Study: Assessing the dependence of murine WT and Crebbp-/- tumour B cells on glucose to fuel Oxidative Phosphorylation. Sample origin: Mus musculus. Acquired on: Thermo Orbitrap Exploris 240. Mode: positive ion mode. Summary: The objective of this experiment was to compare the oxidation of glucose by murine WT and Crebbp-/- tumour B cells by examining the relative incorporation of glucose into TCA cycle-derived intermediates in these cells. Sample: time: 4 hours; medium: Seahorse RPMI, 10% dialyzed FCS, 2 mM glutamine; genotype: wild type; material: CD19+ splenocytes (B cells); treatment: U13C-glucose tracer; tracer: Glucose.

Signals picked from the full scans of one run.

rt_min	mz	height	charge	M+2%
1.35	760.586	2.4e7	1	13
1.35	784.586	1.3e7	1	-
1.35	715.609	1.2e7	-	-
1.35	794.606	9.4e6	1	16
1.35	763.596	5.7e6	1	11
1.35	768.590	4.3e6	1	-
1.35	744.591	3.5e6	1	-
1.35	390.322	2.6e6	1	-
1.35	202.078	2.5e6	-	-
1.35	832.586	1.9e6	1	-
1.35	770.607	1.7e6	1	-
1.35	355.284	1.5e6	1	-
1.35	709.549	1.2e6	1	-
1.35	84.510	1.2e6	-	-
1.35	387.311	9.9e5	1	-
1.35	376.342	9.4e5	1	-
1.35	746.570	9.0e5	1	-
1.36	706.539	4.6e6	1	13
1.36	747.610	4.0e6	1	6
1.36	737.580	3.8e6	1	9
1.36	422.348	2.5e6	1	-
1.36	450.379	1.6e6	1	-
1.36	373.295	1.3e6	1	-
1.36	732.614	1.1e6	-	-
1.36	119.085	9.0e5	-	-
1.38	813.685	1.7e6	-	-
1.39	432.238	6.2e7	1	4
1.39	811.669	1.9e6	1	20
1.39	387.193	9.1e5	1	-
1.41	415.212	5.0e7	1	4
1.41	746.607	8.6e6	-	-
1.41	703.575	6.3e6	1	17
1.41	281.138	1.8e6	1	-
1.41	79.401	1.4e6	-	-
1.41	76.286	1.4e6	-	-
1.41	770.501	1.3e6	1	19
1.41	719.561	1.1e6	-	-
1.41	798.533	8.2e5	1	-
1.42	714.606	2.8e7	-	-
1.42	686.574	2.7e7	1	10
